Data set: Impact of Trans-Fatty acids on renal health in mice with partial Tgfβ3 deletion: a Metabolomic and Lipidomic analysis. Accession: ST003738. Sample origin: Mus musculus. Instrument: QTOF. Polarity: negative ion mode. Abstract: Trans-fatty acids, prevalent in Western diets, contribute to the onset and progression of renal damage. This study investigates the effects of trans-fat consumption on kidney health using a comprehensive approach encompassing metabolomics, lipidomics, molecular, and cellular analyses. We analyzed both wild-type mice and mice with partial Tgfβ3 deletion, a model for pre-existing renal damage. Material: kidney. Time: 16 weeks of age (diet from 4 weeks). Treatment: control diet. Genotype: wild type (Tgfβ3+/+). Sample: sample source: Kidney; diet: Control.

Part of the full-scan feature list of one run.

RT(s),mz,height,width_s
1056,375.951,2.6e3,52
1056,607.040,1.9e3,75
1056,1054.147,1.5e3,178
1056,744.048,1.2e3,56
1056,747.523,1.1e3,19
1056,430.008,1.1e3,55
1057,890.689,3.3e3,13
1057,845.676,2.3e3,28
1057,820.593,1.2e3,20
1057,356.030,1.1e3,43
1057,732.576,1.1e3,12
1057,1102.140,1.1e3,32
1058,956.609,1.7e3,16
1058,444.019,1.1e3,59
1059,252.997,1.5e3,291
1059,666.067,1.0e3,62
1060,838.401,3.7e3,9
1060,829.505,3.3e3,10
1060,684.615,3.0e3,11
1060,713.538,1.2e3,7
1061,858.458,3.7e3,10
1061,891.629,2.0e3,13
1061,803.505,2.0e3,9
1061,192.930,1.2e3,26
1062,181.926,1.7e3,337
1062,844.480,1.6e3,11
1063,737.593,1.0e3,27
1064,846.560,1.1e3,22
1064,239.904,9.9e2,31
1066,786.449,2.7e3,15
1066,883.625,2.3e3,69
1066,1180.791,1.6e3,10
1066,768.533,1.2e3,16
1066,158.939,1.0e3,56
1066,136.863,1.0e3,35
1067,876.623,2.9e3,16
1067,796.478,2.6e3,16
1067,139.891,9.9e2,14
1068,644.599,1.5e3,15
1069,758.592,2.5e3,13
1069,442.973,1.1e3,19
1070,680.575,3.4e3,12
1070,772.542,2.4e3,12
1070,682.580,1.8e3,12
1070,769.464,1.0e3,9
1071,777.511,2.2e3,14
1071,832.462,1.0e3,7
1072,98.939,1.2e3,69
1072,149.907,1.2e3,33
1072,679.506,1.1e3,10
1072,911.647,1.1e3,42
1072,192.930,9.9e2,27
1073,689.536,1.7e3,13
1073,793.614,1.2e3,54
1073,806.369,1.1e3,17
1073,787.526,1.0e3,21
1074,821.482,2.7e3,14
1074,1070.702,1.5e3,19
1074,225.006,1.3e3,11
1074,68.996,1.1e3,13
1075,848.510,1.0e3,15
1075,492.970,1.0e3,9
1076,710.630,3.2e3,12
1077,266.151,1.4e3,307
1077,842.672,1.3e3,13
1077,144.959,1.1e3,17
1078,1051.151,3.8e3,173
1078,967.633,2.9e3,26
1078,792.610,2.6e3,44
1078,780.584,2.3e3,52
1078,979.594,1.0e3,23
1079,962.604,1.8e3,24
1079,821.629,1.3e3,29
1080,802.571,3.9e3,19
1080,976.584,2.5e3,26
1080,863.684,1.7e3,30
1080,236.949,1.0e3,32
1080,188.948,9.7e2,55
1081,874.697,3.5e3,14
1081,828.692,1.2e3,7
1081,961.615,9.6e2,21
1082,1052.149,3.6e3,176
1082,772.583,1.5e3,27
1082,999.573,1.1e3,33
1083,977.587,2.4e3,21
1083,1035.619,1.3e3,28
1083,166.994,1.0e3,102
1084,198.893,9.8e2,19
1086,771.638,2.0e3,19
1086,754.575,1.3e3,27
1086,1000.578,1.1e3,23
1086,1029.124,1.0e3,119
1087,110.981,1.2e3,27
1087,239.906,9.8e2,15
1088,884.630,1.2e3,83
1088,1044.118,1.1e3,110
1088,848.651,1.1e3,63
1090,910.645,1.3e3,57
1090,964.137,9.7e2,91
1091,846.562,9.6e2,14
1092,835.624,1.1e3,37
1093,974.618,2.1e3,19
1093,826.677,1.3e3,14
1093,172.991,9.8e2,55
1094,963.139,1.0e3,162
1095,92.903,1.0e3,35
1096,776.429,2.3e3,15
1096,872.682,2.3e3,13
1097,766.400,1.5e3,14
1097,987.631,1.2e3,53
1098,327.184,1.2e3,395
1099,777.521,2.6e3,11
1099,99.945,1.2e3,66
1099,213.916,9.9e2,12
1100,1096.193,1.5e3,193
1100,786.457,1.3e3,16
1100,767.493,1.2e3,8
1100,768.399,1.2e3,12
1101,812.465,1.4e3,13
1102,817.419,1.9e3,15
1102,781.522,1.9e3,11
1103,807.519,3.2e3,13
1103,818.415,2.6e3,14
1104,836.473,3.5e3,15
1105,1042.121,2.0e3,167
1105,158.939,9.8e2,19
1105,813.468,9.8e2,7
1106,683.594,2.5e3,12
1106,822.494,1.4e3,15
1106,750.542,1.3e3,19
1106,894.082,1.1e3,49
1106,820.064,1.0e3,129
1107,656.576,1.9e3,13
1107,1028.124,1.5e3,239
1107,620.599,1.4e3,11
1107,698.629,1.3e3,16
1107,241.058,1.2e3,168
1107,734.591,1.1e3,10
1107,748.541,1.1e3,12
1108,892.087,1.0e3,137
1108,430.008,1.0e3,130
1111,850.446,1.1e3,7
1112,182.897,1.2e3,17
1113,1111.175,1.8e3,171
1113,444.019,1.2e3,162
1113,1052.691,1.1e3,16
1114,834.675,3.8e3,25
1114,129.976,1.1e3,18
1114,144.992,1.0e3,18
1115,681.058,2.0e3,255
1117,1110.174,1.9e3,190
1117,994.651,1.9e3,58
1117,330.954,1.3e3,10
1117,1025.586,1.2e3,67
1118,1112.171,2.1e3,139
1118,988.621,1.8e3,56
1118,682.056,1.6e3,283
1118,1098.188,1.2e3,184
1118,1061.635,1.1e3,53
1118,381.232,1.0e3,43
1119,157.931,1.1e3,13
1119,957.599,1.0e3,46
1120,1003.602,2.7e3,54
1120,797.653,1.7e3,58
1120,958.621,1.0e3,15
1121,1002.597,2.3e3,56
1121,294.182,1.1e3,20
1122,993.648,3.1e3,63
1122,682.591,2.7e3,12
1122,760.606,1.8e3,10
1122,684.591,1.7e3,9
1122,861.676,1.0e3,64
1123,646.614,1.8e3,11
1123,771.480,1.4e3,11
1123,924.672,1.4e3,16
1123,311.962,1.2e3,417
1124,774.556,1.8e3,13
1125,762.587,9.7e2,8
1125,188.949,9.7e2,19
1126,802.445,3.3e3,14
1126,792.416,2.5e3,13
1126,812.474,1.9e3,14
1126,110.982,1.2e3,84
1127,1097.193,1.4e3,180
1127,121.029,1.1e3,40
1128,757.518,1.2e3,14
1128,198.892,9.7e2,46
1130,329.030,1.5e3,212
1130,822.601,1.1e3,15
1133,117.932,1.1e3,11
1133,236.949,1.1e3,61
1134,913.662,2.3e3,45
1134,668.619,1.9e3,11
1135,299.935,3.7e3,285
1135,330.954,1.5e3,13
1137,1026.127,1.3e3,210
1137,371.004,1.1e3,104
1139,426.891,1.0e3,67
1139,188.947,1.0e3,13
1140,920.650,9.7e2,17
1141,760.607,2.7e3,12
1141,775.559,1.5e3,14
1141,914.665,1.5e3,44
1141,790.547,1.2e3,36
1142,646.614,3.4e3,12
1142,771.482,2.0e3,15
1142,859.524,1.6e3,12
1142,787.540,1.2e3,8
1142,777.556,1.2e3,14
1144,762.586,1.5e3,10
1144,68.996,1.2e3,52
1144,794.552,1.0e3,12
1145,774.556,2.7e3,13
1145,776.556,1.9e3,15
1145,393.172,1.0e3,120
1147,1104.136,1.2e3,175
1148,860.636,1.2e3,11
1149,779.541,3.1e3,11
1149,713.649,2.5e3,12
1149,310.965,2.2e3,389
1149,330.953,1.3e3,7
1149,838.488,1.0e3,14
1149,96.939,1.0e3,39
1150,769.506,1.5e3,14
1150,177.957,1.3e3,106
1151,765.623,1.1e3,22
1153,1115.145,1.8e3,162
1153,1113.170,1.2e3,165
1153,1027.127,1.1e3,116
1155,1101.145,1.6e3,174
1155,828.460,1.3e3,19
1155,1086.159,1.0e3,110
1156,255.941,1.3e3,146
1156,818.431,1.1e3,17
1156,592.052,1.0e3,104
1156,294.954,9.8e2,13
1157,447.975,3.6e3,262
1157,1116.141,2.0e3,173
1157,139.891,1.0e3,56
1157,176.909,9.6e2,38
1158,596.009,2.0e3,229
1158,99.945,1.4e3,9
1158,123.878,1.1e3,43
1159,1114.147,2.0e3,160
1159,413.002,1.5e3,259
1159,726.099,9.8e2,33
1160,534.019,2.0e3,210
1160,1103.141,1.4e3,175
1161,460.001,2.0e3,285
1161,130.943,1.2e3,130
1161,175.963,1.0e3,24
1161,1088.159,1.0e3,138
1162,449.971,1.7e3,202
1162,1117.140,1.4e3,191
1162,363.928,9.9e2,45
1163,1125.170,2.7e3,185
1163,744.049,1.5e3,288
1164,533.021,2.4e3,283
1164,1102.142,2.1e3,167
1165,671.029,1.1e3,158
1166,180.917,1.5e3,203
1167,370.003,3.0e3,289
1167,871.690,1.8e3,32
1167,386.983,1.3e3,277
1167,848.685,9.9e2,18
1168,330.954,1.5e3,17
1170,339.988,2.5e3,292
1170,301.932,1.8e3,273
1171,459.003,3.0e3,290
1171,670.029,1.7e3,268
1172,1100.146,1.9e3,165
1172,1127.168,1.7e3,177
1172,672.026,1.2e3,215
1175,799.670,1.8e3,35
1175,1007.622,1.3e3,48
1175,1073.603,1.1e3,39
1176,1004.613,2.5e3,46
1177,293.987,2.9e3,290
1177,1124.169,2.9e3,189
1177,995.664,2.9e3,42
1177,1128.166,1.3e3,195
1178,796.429,1.9e3,12
1178,849.663,1.4e3,45
1179,794.431,2.5e3,12
1179,1006.622,1.4e3,52
1179,177.959,9.9e2,8
1179,759.537,9.6e2,8
1180,804.461,3.7e3,11
1180,814.489,2.0e3,13
1180,990.636,1.8e3,41
1180,929.684,1.7e3,49
1180,800.509,1.0e3,9
1181,1126.168,2.7e3,176
1181,1063.651,1.2e3,57
1182,123.878,1.3e3,76
1182,795.435,1.3e3,13
1183,706.635,1.7e3,11
1184,989.644,1.1e3,43
1185,996.668,1.9e3,41
1185,1027.601,1.3e3,51
1185,991.636,1.1e3,44
1185,90.998,9.6e2,11
1187,1094.929,2.2e3,289
1188,762.622,1.9e3,9
1189,684.606,3.9e3,10
1189,648.629,2.7e3,10
1189,773.495,1.5e3,12
1189,779.571,1.2e3,12
1190,776.573,1.7e3,9
1190,861.538,1.5e3,11
1190,201.895,1.1e3,99
1190,764.598,1.1e3,8
1191,1005.618,2.5e3,54
1191,791.557,1.5e3,13
1191,322.888,1.1e3,61
1191,1072.601,1.1e3,39
1192,649.633,1.2e3,9
1193,695.960,9.6e2,17
1195,895.946,1.1e3,257
1195,198.892,9.7e2,37
1196,93.035,9.6e2,30
1197,313.078,1.1e3,26
1198,265.972,2.5e3,416
1199,1172.206,1.1e3,153
1199,889.120,1.0e3,106
1200,919.672,1.2e3,19
1202,1186.190,1.7e3,172
1203,918.669,2.0e3,20
1205,818.068,1.2e3,241
1206,1187.188,1.2e3,159
1206,1170.211,1.2e3,150
1206,233.861,9.9e2,21
1206,518.037,9.8e2,151
1207,467.917,9.6e2,19
1208,329.958,1.4e3,176
1208,289.905,9.6e2,17
1209,356.030,1.2e3,197
1210,136.863,1.2e3,191
1212,336.860,1.2e3,7
1212,336.879,1.0e3,7
1212,149.908,1.0e3,12
1213,1175.164,2.1e3,161
1213,330.952,1.6e3,32
1214,207.921,9.9e2,7
1216,324.892,1.0e3,31
1216,117.935,1.0e3,26
1216,61.989,9.7e2,36
1217,598.007,1.4e3,184
1217,523.989,1.3e3,264
1217,236.949,1.2e3,33
1218,188.945,1.2e3,9
1220,521.992,2.5e3,216
1220,129.868,2.0e3,186
1220,256.934,1.8e3,290
1222,740.678,1.0e3,26
1222,236.944,9.7e2,8
1223,328.956,3.9e3,276
1224,225.916,1.3e3,392
1224,336.871,1.2e3,15
1224,363.928,1.0e3,126
1226,448.976,1.2e3,279
1226,597.010,1.1e3,146
1226,233.861,9.7e2,14
1227,708.651,1.5e3,14
1227,376.949,1.5e3,172
1227,152.902,1.0e3,10
1228,522.992,1.3e3,178
1228,806.066,9.8e2,106
1230,374.955,2.6e3,271
1230,730.051,1.1e3,118
1230,150.962,1.0e3,111
1230,239.905,1.0e3,19
1231,327.185,9.9e2,7
1232,1177.160,1.5e3,183
1232,1171.212,1.2e3,170
1232,878.088,1.2e3,241
1232,956.968,1.0e3,178
1233,1188.169,1.5e3,160
1233,1166.133,9.9e2,80
1236,1189.165,1.6e3,152
1236,342.846,1.2e3,36
1237,1199.189,2.1e3,163
1237,336.877,1.3e3,14
1237,116.986,9.9e2,34
1238,1191.159,1.4e3,169
1238,225.913,1.3e3,9
1239,207.921,1.1e3,43
1241,96.939,1.4e3,83
1242,1198.188,2.1e3,163
1242,218.984,1.1e3,64
1243,1200.187,2.3e3,163
1243,307.969,1.0e3,13
1243,745.048,9.8e2,157
1244,203.940,1.0e3,33
1245,1184.192,1.7e3,167
1246,222.949,1.1e3,42
1246,365.891,1.1e3,20
1247,336.868,1.6e3,7
1247,248.884,1.2e3,44
1248,201.896,1.1e3,11
